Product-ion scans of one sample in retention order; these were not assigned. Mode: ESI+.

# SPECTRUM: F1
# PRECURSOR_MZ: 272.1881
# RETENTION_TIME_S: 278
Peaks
255.161: 999
195.137: 537
153.097: 216
168.123: 205
228.981: 178
193.163: 172
149.072: 170
129.087: 167
151.143: 167
127.074: 164
END

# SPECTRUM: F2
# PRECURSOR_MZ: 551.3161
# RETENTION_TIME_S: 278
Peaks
551.317: 999
253.135: 437
549.317: 427
505.368: 390
408.683: 370
95.008: 354
121.104: 338
489.302: 338
413.233: 333
159.082: 328
END

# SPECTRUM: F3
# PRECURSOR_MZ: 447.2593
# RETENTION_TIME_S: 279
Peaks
259.158: 999
241.142: 540
412.243: 472
171.098: 387
227.129: 361
181.125: 327
223.105: 327
167.151: 302
429.259: 298
119.087: 285
END

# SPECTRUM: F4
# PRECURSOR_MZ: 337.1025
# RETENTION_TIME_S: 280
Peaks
319.292: 999
95.088: 945
326.896: 891
257.142: 851
202.105: 797
329.200: 797
167.107: 756
233.118: 756
237.112: 756
210.906: 729
END

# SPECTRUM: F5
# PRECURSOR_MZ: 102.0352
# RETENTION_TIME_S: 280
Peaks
88.024: 999
97.031: 496
79.017: 408
89.072: 232
END

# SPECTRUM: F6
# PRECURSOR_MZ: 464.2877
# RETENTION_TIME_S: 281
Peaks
133.066: 999
249.113: 726
301.992: 726
83.052: 706
151.077: 686
241.116: 686
275.142: 686
248.833: 676
396.181: 676
185.095: 656
END

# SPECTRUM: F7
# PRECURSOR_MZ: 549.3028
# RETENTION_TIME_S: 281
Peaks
549.310: 999
533.306: 716
193.127: 537
416.237: 537
528.019: 515
540.508: 492
249.153: 485
475.223: 477
514.327: 470
538.499: 470
END

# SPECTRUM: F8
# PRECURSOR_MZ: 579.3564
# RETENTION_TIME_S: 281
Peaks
577.346: 999
163.071: 742
216.185: 491
548.345: 457
360.142: 417
511.064: 417
263.167: 394
361.207: 388
226.949: 377
356.181: 371
END

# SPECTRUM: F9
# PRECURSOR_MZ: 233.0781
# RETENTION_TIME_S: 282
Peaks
233.078: 999
217.106: 591
212.129: 434
83.050: 421
197.072: 371
198.165: 371
214.117: 333
199.101: 314
204.105: 308
153.090: 276
END

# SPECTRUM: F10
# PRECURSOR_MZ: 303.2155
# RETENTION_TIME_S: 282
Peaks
266.247: 999
236.240: 226
137.060: 186
267.252: 186
284.258: 186
264.232: 177
183.174: 147
237.245: 130
85.100: 126
97.100: 105
END

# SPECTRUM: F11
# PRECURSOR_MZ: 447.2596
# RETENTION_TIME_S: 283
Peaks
429.252: 999
227.129: 932
245.136: 606
430.247: 491
193.085: 484
241.140: 464
411.228: 408
139.110: 353
257.152: 341
259.149: 329
END

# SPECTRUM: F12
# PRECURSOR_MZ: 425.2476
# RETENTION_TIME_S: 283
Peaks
425.248: 999
181.781: 465
411.251: 449
409.263: 346
288.129: 335
140.067: 329
231.143: 312
239.120: 312
94.027: 307
145.927: 307
END

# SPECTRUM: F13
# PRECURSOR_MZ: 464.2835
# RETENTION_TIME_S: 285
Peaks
149.061: 999
193.085: 908
253.142: 908
211.095: 869
261.181: 804
139.081: 791
213.112: 778
323.176: 752
300.912: 726
447.160: 726
END

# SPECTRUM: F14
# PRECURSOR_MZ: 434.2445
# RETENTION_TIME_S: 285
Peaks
399.233: 999
227.123: 742
417.210: 555
419.288: 479
432.304: 465
359.061: 451
417.706: 451
155.096: 444
173.117: 437
145.111: 423
END

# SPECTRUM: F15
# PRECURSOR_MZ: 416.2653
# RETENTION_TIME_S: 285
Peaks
155.108: 999
212.135: 852
399.244: 834
336.231: 733
95.094: 724
322.144: 632
235.104: 623
107.081: 605
309.164: 605
171.103: 586
END

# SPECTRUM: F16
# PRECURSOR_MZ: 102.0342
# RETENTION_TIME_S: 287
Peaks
88.024: 999
97.029: 907
91.027: 500
84.958: 446
79.017: 400
END

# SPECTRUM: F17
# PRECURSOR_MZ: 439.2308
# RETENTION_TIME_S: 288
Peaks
439.235: 999
314.236: 913
383.103: 849
424.249: 806
244.145: 784
359.204: 774
369.690: 774
347.230: 763
423.238: 730
183.094: 719
END

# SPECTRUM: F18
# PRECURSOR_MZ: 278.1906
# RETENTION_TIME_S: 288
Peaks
278.192: 999
203.088: 847
233.133: 606
171.137: 589
91.053: 526
251.096: 526
81.071: 482
136.988: 464
80.949: 392
202.122: 392
END

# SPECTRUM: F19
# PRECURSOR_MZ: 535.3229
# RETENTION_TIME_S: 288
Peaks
533.384: 999
387.211: 902
490.292: 891
159.120: 827
451.294: 763
533.309: 763
397.195: 752
278.131: 730
217.139: 720
128.057: 698
END

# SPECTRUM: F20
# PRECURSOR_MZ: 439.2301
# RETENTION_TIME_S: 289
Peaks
439.233: 999
229.149: 300
149.131: 272
157.088: 272
119.084: 259
293.182: 259
340.216: 250
99.076: 245
379.245: 241
424.233: 236
END

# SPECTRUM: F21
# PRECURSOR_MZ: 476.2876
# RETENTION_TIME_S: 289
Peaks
355.214: 999
442.315: 904
460.356: 820
233.078: 669
248.936: 659
215.108: 631
319.150: 631
424.314: 612
271.209: 603
225.159: 584
END

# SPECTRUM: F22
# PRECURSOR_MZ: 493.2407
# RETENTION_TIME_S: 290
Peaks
493.234: 999
249.103: 379
458.655: 329
473.266: 261
156.135: 257
168.111: 257
491.261: 254
191.146: 246
327.244: 223
267.116: 216
END

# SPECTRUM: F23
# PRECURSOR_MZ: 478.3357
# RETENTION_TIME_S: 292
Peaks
227.128: 999
424.242: 647
341.251: 619
101.062: 609
274.144: 599
363.209: 552
139.076: 542
357.078: 523
107.083: 514
245.135: 514
END

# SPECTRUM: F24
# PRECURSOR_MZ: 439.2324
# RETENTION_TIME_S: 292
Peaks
439.239: 999
125.096: 453
348.208: 440
140.067: 434
241.055: 416
183.099: 410
313.176: 397
344.184: 372
169.027: 366
269.131: 366
END

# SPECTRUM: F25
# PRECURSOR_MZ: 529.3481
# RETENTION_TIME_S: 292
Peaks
529.350: 999
215.151: 601
173.093: 577
437.149: 560
99.042: 552
513.282: 552
372.159: 536
458.289: 520
263.073: 512
133.095: 503
END

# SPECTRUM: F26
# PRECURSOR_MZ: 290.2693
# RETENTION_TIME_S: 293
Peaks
290.269: 999
254.251: 362
228.122: 303
133.089: 283
191.099: 271
112.088: 268
199.045: 248
149.060: 244
234.955: 240
93.071: 236
END

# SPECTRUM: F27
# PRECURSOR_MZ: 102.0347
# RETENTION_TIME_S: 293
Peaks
88.023: 999
100.032: 515
79.018: 484
97.031: 431
83.867: 204
END

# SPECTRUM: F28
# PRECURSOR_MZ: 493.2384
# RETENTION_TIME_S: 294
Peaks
493.243: 999
123.116: 165
126.067: 122
455.290: 114
491.236: 110
388.068: 107
475.709: 107
95.084: 106
276.036: 103
271.822: 101
END

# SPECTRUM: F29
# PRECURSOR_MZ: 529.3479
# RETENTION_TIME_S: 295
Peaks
247.092: 999
529.348: 981
495.333: 776
527.333: 749
207.139: 731
120.988: 722
225.105: 696
224.146: 669
293.172: 669
321.181: 633
END

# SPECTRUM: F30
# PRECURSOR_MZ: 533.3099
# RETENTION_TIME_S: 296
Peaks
531.319: 999
479.371: 900
533.302: 900
221.126: 814
129.123: 789
369.219: 789
287.148: 752
184.072: 703
189.090: 703
281.136: 691
END

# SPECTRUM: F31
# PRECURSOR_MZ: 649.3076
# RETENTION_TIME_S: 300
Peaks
649.307: 999
155.071: 756
111.045: 379
173.081: 361
217.106: 330
389.172: 318
316.281: 299
338.263: 278
433.197: 234
335.233: 219
END

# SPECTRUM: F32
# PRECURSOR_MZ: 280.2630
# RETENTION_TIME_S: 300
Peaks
280.265: 999
86.103: 342
149.029: 309
178.130: 304
221.221: 304
250.256: 304
260.086: 304
95.084: 290
218.112: 290
219.112: 276
END

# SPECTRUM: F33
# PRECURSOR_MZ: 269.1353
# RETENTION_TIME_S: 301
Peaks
269.136: 999
207.170: 284
121.104: 270
81.071: 252
251.193: 215
149.162: 206
149.133: 202
224.152: 183
251.165: 165
143.045: 151
END

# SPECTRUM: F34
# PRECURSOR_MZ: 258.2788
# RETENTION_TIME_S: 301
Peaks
258.278: 999
95.084: 208
109.102: 202
122.101: 178
183.102: 178
200.230: 159
153.087: 153
242.176: 147
179.039: 98
END

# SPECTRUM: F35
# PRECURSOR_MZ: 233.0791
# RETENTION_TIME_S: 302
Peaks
153.131: 999
219.053: 941
146.080: 883
215.971: 738
217.112: 666
209.100: 188
END

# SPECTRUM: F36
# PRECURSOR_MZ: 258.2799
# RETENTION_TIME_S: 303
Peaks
258.279: 999
211.204: 238
192.188: 212
125.076: 205
155.078: 187
181.119: 187
170.163: 179
240.206: 157
90.952: 146
213.216: 117
END

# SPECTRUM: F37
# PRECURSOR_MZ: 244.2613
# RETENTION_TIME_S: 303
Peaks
244.264: 999
105.070: 346
205.132: 276
177.049: 264
225.018: 251
107.083: 245
221.993: 226
193.124: 176
186.825: 163
END

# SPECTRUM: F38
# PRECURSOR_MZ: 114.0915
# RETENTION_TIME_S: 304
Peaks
114.091: 999
96.081: 136
END

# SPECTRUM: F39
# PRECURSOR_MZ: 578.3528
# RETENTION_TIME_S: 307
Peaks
373.220: 999
561.329: 937
543.319: 731
227.124: 714
544.323: 669
213.112: 549
525.297: 549
526.302: 459
578.354: 433
415.226: 415
END

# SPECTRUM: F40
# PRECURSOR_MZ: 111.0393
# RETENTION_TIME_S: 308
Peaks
99.015: 999
108.018: 473
109.063: 343
96.009: 299
106.012: 290
97.025: 285
87.003: 265
89.048: 121
100.006: 116
87.913: 72
END

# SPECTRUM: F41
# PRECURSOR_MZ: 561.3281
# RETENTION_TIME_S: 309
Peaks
423.238: 999
308.675: 920
385.223: 875
397.220: 842
125.097: 785
195.105: 763
143.071: 707
153.095: 696
401.215: 696
559.417: 696
END

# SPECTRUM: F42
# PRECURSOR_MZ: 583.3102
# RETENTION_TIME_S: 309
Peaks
583.314: 999
300.191: 581
581.323: 510
140.063: 503
292.148: 468
119.087: 453
496.257: 453
135.115: 439
205.124: 439
287.157: 432
END

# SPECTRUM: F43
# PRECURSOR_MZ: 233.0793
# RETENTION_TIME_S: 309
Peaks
221.109: 999
233.076: 756
162.068: 452
189.043: 426
217.104: 426
203.056: 313
END

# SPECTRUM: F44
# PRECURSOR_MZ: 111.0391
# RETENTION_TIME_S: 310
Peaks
88.025: 999
74.977: 954
79.013: 885
111.038: 851
97.030: 840
99.015: 693
90.936: 216
END

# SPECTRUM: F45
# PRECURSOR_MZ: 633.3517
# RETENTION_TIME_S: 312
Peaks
227.128: 999
189.112: 813
165.096: 645
95.045: 619
563.217: 601
446.242: 583
273.190: 575
365.197: 575
525.214: 557
319.143: 548
END

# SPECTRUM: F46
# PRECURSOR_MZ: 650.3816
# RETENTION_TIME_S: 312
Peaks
427.227: 999
359.264: 551
189.114: 543
217.077: 543
183.099: 512
465.210: 503
424.208: 496
173.127: 480
209.115: 464
381.187: 464
END

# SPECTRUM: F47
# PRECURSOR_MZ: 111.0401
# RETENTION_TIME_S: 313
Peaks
87.005: 999
99.013: 962
106.964: 752
END

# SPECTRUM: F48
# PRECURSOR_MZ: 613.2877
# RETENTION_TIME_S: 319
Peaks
613.291: 999
425.182: 811
97.103: 571
135.119: 564
527.334: 545
443.192: 525
269.140: 493
575.342: 493
233.166: 435
285.217: 435
END

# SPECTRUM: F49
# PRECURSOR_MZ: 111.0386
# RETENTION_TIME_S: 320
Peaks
99.014: 999
74.975: 624
96.009: 558
109.038: 558
87.002: 466
111.038: 433
82.939: 350
109.096: 216
97.031: 142
90.966: 75
END

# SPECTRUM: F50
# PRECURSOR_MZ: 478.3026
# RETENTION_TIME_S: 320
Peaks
443.263: 999
125.096: 744
245.142: 697
273.166: 617
217.138: 483
123.143: 463
120.065: 456
331.129: 456
261.178: 442
398.226: 429
END

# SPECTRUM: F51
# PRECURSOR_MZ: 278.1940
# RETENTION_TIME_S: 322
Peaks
233.133: 999
217.104: 536
109.064: 496
132.047: 488
225.025: 488
245.097: 488
266.117: 488
105.068: 471
211.063: 471
162.098: 456
END

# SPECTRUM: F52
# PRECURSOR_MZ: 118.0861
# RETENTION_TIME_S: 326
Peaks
118.086: 999
90.949: 124
END

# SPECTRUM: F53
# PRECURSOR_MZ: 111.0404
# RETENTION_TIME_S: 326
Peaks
99.014: 999
88.023: 613
109.040: 520
100.033: 369
END

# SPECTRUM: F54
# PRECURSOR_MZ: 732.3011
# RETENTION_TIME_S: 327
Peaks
177.054: 999
729.419: 280
137.060: 252
178.057: 196
327.162: 167
203.113: 144
695.199: 142
177.089: 138
466.269: 131
507.345: 131
END

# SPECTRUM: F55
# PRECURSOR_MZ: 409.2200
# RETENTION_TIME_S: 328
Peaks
409.216: 999
249.071: 369
392.242: 320
209.079: 306
230.047: 286
268.267: 286
349.185: 276
279.087: 262
167.068: 257
286.182: 257
END

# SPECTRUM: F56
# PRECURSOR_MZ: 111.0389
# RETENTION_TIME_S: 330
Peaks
88.023: 999
91.026: 954
97.007: 924
100.034: 879
END

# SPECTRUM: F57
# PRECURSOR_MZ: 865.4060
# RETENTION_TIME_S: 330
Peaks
865.417: 999
217.103: 262
555.328: 262
354.195: 244
240.136: 237
769.320: 230
549.285: 216
111.040: 213
368.097: 209
433.313: 209
END

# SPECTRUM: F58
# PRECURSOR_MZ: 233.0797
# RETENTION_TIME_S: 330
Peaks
233.077: 999
218.071: 461
155.081: 341
217.108: 269
218.114: 263
198.050: 257
193.188: 132
END

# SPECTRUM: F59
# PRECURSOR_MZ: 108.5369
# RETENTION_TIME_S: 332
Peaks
98.513: 999
98.532: 441
98.012: 379
END

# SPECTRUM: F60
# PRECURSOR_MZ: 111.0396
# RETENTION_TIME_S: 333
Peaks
88.026: 999
79.015: 743
106.032: 709
105.013: 593
END

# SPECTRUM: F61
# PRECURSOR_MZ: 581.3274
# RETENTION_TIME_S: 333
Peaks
275.201: 999
278.151: 834
165.093: 822
341.137: 809
145.095: 771
136.091: 759
227.120: 746
194.125: 733
148.123: 721
201.154: 721
END

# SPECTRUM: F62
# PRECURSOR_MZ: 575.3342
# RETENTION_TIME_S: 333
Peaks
227.127: 999
147.050: 479
350.218: 472
171.095: 452
263.083: 445
187.102: 438
301.167: 431
323.211: 431
135.121: 424
245.075: 424
END

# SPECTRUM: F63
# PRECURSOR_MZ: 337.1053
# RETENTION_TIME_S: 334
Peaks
337.107: 999
151.070: 98
335.212: 72
305.155: 59
321.238: 54
319.012: 53
137.128: 51
213.165: 46
300.264: 42
237.117: 39
END

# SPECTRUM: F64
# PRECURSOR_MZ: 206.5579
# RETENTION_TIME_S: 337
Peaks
105.034: 999
197.010: 639
195.051: 410
200.850: 280
179.006: 259
106.041: 247
186.046: 238
204.055: 222
189.142: 205
200.979: 176
END

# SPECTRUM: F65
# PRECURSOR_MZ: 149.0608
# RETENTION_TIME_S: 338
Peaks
149.060: 999
105.035: 170
112.954: 26
86.038: 23
114.868: 23
104.861: 21
128.850: 18
END

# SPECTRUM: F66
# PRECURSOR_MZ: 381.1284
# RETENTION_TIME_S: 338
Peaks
381.133: 999
227.084: 78
379.280: 75
245.072: 70
153.107: 68
372.696: 67
149.092: 64
365.288: 62
365.234: 61
151.067: 60
END

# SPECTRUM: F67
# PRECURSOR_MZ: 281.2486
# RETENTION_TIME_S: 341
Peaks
281.245: 999
101.064: 811
252.271: 633
111.117: 615
181.165: 589
221.230: 589
247.170: 589
264.263: 571
123.112: 562
84.015: 544
END

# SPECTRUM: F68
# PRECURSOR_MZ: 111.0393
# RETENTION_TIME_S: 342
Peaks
100.036: 999
88.023: 948
87.003: 833
98.016: 833
105.011: 743
91.027: 679
END

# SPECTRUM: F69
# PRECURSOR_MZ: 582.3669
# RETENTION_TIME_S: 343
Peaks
580.365: 999
543.368: 899
579.317: 874
277.184: 824
355.236: 824
409.154: 824
579.357: 824
217.142: 812
477.184: 812
227.105: 787
END

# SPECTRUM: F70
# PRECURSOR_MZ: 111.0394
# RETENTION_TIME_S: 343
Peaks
98.512: 999
107.518: 625
99.531: 546
88.021: 523
87.001: 468
109.514: 351
90.528: 281
END

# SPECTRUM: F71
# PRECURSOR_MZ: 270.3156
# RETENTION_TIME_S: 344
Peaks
270.312: 999
150.064: 245
105.072: 221
109.067: 221
243.087: 221
153.092: 210
161.132: 196
151.113: 189
155.106: 175
253.840: 175
END

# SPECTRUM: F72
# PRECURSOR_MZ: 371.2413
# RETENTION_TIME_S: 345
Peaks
371.240: 999
227.126: 308
345.184: 240
369.264: 237
343.112: 229
173.098: 226
227.180: 226
229.150: 202
97.103: 193
123.085: 188
END

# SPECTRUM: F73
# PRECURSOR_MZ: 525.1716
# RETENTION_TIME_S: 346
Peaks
525.172: 999
141.133: 215
523.314: 210
523.243: 207
173.133: 202
213.115: 197
359.166: 177
160.986: 156
87.081: 154
107.087: 151
END

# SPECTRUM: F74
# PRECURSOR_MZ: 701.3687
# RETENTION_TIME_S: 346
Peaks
701.378: 999
699.405: 562
538.592: 546
355.191: 515
383.227: 507
227.138: 484
151.106: 468
144.107: 437
387.188: 429
431.247: 429
END

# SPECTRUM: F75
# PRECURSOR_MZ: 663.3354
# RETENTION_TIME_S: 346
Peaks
661.381: 999
171.101: 779
357.251: 764
663.340: 659
307.147: 545
167.102: 530
409.278: 507
366.082: 500
661.311: 500
255.023: 462
END

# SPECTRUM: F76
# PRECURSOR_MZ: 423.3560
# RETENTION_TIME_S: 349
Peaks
320.292: 999
321.297: 668
413.173: 208
209.166: 195
115.075: 182
361.234: 179
329.207: 175
310.221: 172
357.208: 172
407.764: 172
END

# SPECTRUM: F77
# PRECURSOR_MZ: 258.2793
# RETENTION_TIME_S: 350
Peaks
258.279: 999
223.813: 112
196.203: 111
145.126: 101
99.086: 94
107.083: 90
239.210: 83
159.120: 79
240.272: 79
95.086: 73
END

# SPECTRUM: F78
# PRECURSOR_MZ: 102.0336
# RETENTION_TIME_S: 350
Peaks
97.029: 999
88.025: 625
79.017: 335
97.070: 305
96.921: 182
88.971: 162
79.956: 93
END

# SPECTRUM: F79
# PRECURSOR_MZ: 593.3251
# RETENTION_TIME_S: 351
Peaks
591.355: 999
589.687: 939
372.217: 880
331.140: 868
478.244: 833
293.216: 809
110.068: 725
191.115: 725
351.183: 725
95.084: 714
END

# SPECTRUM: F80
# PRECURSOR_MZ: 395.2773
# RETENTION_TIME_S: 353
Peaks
312.160: 999
311.191: 765
239.166: 700
393.226: 700
243.025: 688
127.074: 649
338.184: 635
339.190: 623
128.113: 610
393.270: 610
END

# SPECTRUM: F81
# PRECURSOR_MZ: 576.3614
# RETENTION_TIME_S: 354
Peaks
314.279: 999
313.280: 659
248.090: 364
285.143: 350
189.109: 344
240.068: 344
287.114: 344
523.284: 305
165.131: 300
232.120: 295
END

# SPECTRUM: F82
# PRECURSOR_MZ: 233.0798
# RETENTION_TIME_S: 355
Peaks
233.083: 999
110.103: 500
177.044: 375
98.000: 353
155.066: 353
201.114: 323
217.109: 287
97.066: 264
215.128: 242
173.085: 235
END

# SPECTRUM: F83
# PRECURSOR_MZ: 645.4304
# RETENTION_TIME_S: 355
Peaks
275.182: 999
293.182: 915
351.248: 904
158.086: 810
402.250: 789
227.123: 705
191.102: 673
450.323: 652
624.817: 652
271.189: 642
END

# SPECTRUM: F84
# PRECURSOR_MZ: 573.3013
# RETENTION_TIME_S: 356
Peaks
313.272: 999
555.293: 518
314.279: 485
207.101: 303
155.009: 241
333.187: 220
169.123: 217
446.786: 214
107.083: 196
337.099: 196
END

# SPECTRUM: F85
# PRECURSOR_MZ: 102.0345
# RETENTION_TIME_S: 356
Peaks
88.021: 999
97.028: 702
79.016: 337
END

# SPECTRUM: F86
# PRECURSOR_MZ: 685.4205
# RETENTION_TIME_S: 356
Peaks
685.426: 999
352.722: 345
269.199: 341
683.372: 341
211.091: 303
459.375: 294
105.066: 290
123.118: 290
191.151: 290
250.183: 275
END

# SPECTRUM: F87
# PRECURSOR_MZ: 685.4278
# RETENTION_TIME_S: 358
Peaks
685.430: 999
171.101: 629
83.053: 598
127.076: 590
241.160: 590
683.388: 566
155.135: 559
95.047: 551
133.077: 535
93.073: 527
END

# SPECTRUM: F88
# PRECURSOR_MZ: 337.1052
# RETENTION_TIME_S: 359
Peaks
337.104: 999
167.143: 201
105.066: 179
165.126: 176
235.205: 173
291.191: 173
176.970: 164
248.958: 164
245.162: 158
97.068: 148
END

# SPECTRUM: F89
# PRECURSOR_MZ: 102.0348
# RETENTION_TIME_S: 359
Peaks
99.532: 999
88.025: 492
84.959: 456
90.527: 367
END

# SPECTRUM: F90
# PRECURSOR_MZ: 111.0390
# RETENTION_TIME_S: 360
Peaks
99.015: 999
97.029: 640
88.022: 484
109.017: 460
END

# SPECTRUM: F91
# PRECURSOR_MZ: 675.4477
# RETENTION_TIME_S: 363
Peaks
655.417: 999
675.448: 931
659.413: 897
521.407: 717
673.479: 700
319.104: 580
125.096: 572
128.118: 572
223.126: 563
459.260: 563
END

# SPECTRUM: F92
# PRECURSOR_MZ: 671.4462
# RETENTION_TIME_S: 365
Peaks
671.446: 999
511.333: 237
325.239: 191
151.072: 184
425.269: 181
487.335: 181
139.074: 176
163.112: 176
121.060: 173
311.178: 173
END

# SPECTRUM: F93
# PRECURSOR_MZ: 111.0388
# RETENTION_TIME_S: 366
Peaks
99.012: 999
111.040: 999
88.021: 895
91.027: 791
91.057: 791
99.137: 221
100.072: 117
END

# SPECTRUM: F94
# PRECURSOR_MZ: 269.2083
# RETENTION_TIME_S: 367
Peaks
269.209: 999
165.160: 240
205.189: 236
225.243: 236
244.074: 193
135.115: 182
233.088: 174
227.231: 160
251.206: 145
217.195: 84
END

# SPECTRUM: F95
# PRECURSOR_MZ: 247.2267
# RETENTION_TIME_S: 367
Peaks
113.965: 999
89.061: 981
107.068: 946
137.056: 946
205.013: 911
163.102: 894
85.102: 824
237.124: 771
228.020: 666
97.101: 508
END

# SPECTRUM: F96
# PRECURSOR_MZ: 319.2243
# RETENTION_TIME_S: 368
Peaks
107.094: 999
256.236: 916
300.312: 899
319.226: 866
256.260: 816
149.010: 766
299.307: 733
269.304: 682
299.273: 666
314.850: 616
END

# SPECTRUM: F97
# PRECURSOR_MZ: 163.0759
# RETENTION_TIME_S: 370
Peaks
105.033: 999
163.079: 934
106.043: 360
104.198: 246
END

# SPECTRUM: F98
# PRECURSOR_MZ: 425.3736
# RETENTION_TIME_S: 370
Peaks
322.312: 999
425.374: 281
323.314: 244
324.311: 84
END

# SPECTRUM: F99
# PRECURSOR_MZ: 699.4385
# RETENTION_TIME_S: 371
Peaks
699.443: 999
511.338: 165
679.512: 84
512.341: 76
697.427: 74
254.294: 70
418.329: 68
513.246: 68
109.100: 67
125.143: 67
END

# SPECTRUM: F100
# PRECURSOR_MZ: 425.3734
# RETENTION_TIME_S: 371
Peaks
322.312: 999
425.376: 371
323.313: 173
END

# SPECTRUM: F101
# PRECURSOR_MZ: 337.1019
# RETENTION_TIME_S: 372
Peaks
110.070: 999
196.997: 846
294.139: 791
235.052: 763
103.037: 652
237.154: 527
201.890: 500
321.241: 486
END

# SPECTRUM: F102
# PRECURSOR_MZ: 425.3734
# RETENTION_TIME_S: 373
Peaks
322.313: 999
425.377: 850
342.931: 408
299.238: 379
375.660: 344
389.259: 344
205.120: 333
397.313: 327
213.086: 321
241.113: 310
END

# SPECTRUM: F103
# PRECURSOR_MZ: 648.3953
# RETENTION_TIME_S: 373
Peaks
227.127: 999
175.147: 554
159.130: 510
267.200: 510
205.122: 496
301.722: 496
594.048: 496
137.130: 453
207.150: 446
427.272: 446
END

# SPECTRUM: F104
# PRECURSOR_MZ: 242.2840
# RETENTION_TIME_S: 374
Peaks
242.283: 999
242.190: 171
241.138: 162
241.095: 90
END

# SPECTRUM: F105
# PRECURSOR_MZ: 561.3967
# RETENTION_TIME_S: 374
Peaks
227.132: 999
525.377: 709
422.212: 701
543.344: 612
302.144: 588
356.124: 556
251.203: 532
322.125: 532
352.237: 524
123.118: 508
END

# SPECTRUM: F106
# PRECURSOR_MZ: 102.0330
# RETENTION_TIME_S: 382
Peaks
79.020: 999
88.023: 380
100.030: 291
88.120: 171
END

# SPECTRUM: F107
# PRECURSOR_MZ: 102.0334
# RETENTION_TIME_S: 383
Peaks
79.018: 999
88.025: 916
97.029: 805
93.905: 83
END

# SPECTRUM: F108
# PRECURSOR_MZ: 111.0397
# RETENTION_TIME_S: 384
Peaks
87.002: 999
97.026: 869
97.009: 675
88.023: 558
87.015: 441
END

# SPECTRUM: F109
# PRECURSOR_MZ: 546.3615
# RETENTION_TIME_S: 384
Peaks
89.060: 999
542.349: 866
133.084: 807
87.044: 777
369.231: 710
527.001: 674
468.353: 621
500.298: 621
166.093: 599
147.120: 592
END

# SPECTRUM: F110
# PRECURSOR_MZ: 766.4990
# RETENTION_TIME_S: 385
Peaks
766.507: 999
133.083: 509
758.513: 387
323.186: 367
218.118: 358
247.211: 348
139.111: 343
764.447: 343
191.074: 323
636.870: 323
END

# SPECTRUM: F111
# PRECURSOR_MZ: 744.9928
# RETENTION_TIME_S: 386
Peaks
744.998: 999
291.233: 612
133.086: 548
741.502: 426
709.440: 416
335.109: 362
190.122: 353
483.373: 343
351.127: 338
380.163: 338
END

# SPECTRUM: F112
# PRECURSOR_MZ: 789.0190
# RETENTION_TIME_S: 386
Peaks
787.460: 999
423.324: 956
789.025: 933
781.016: 858
171.083: 836
170.127: 792
227.177: 781
387.172: 684
89.057: 662
167.074: 662
END

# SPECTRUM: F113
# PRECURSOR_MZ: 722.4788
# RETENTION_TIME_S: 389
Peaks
719.538: 999
284.328: 855
714.006: 821
343.185: 788
117.088: 777
716.441: 777
306.169: 744
714.468: 744
164.078: 721
206.164: 721
END

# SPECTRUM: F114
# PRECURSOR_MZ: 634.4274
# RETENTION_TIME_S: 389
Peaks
634.429: 999
291.225: 750
625.925: 463
247.133: 390
248.206: 385
136.928: 356
628.375: 346
556.424: 341
626.405: 331
166.088: 327
END

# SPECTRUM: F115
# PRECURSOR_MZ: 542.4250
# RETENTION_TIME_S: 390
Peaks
542.431: 999
525.399: 707
155.180: 645
525.474: 546
251.093: 538
269.118: 538
383.235: 538
141.055: 522
329.143: 492
177.110: 476
END

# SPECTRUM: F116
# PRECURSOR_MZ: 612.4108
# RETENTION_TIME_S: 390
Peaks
284.332: 999
604.394: 962
612.415: 912
177.111: 897
183.099: 766
478.305: 576
308.270: 532
93.071: 489
119.050: 489
419.331: 489
END

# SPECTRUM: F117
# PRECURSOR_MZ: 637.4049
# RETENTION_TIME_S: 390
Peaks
635.425: 999
93.077: 765
211.148: 765
637.412: 738
89.060: 728
102.066: 710
283.173: 700
634.980: 700
221.141: 691
334.216: 691
END

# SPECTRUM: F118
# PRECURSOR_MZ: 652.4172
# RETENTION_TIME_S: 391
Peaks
184.073: 999
652.417: 562
185.076: 357
227.147: 244
335.182: 238
541.346: 202
275.132: 199
425.236: 199
294.160: 196
423.203: 196
END

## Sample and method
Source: Homo sapiens
Mass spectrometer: maXis
Method: C18 reverse phase, ESI positive, maXis
Material: skin swab
Extract: ethanol-water (1:1)
Clinical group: healthy
Study: Metabolites of psoriasis vs healthy skin Pilot study
MassIVE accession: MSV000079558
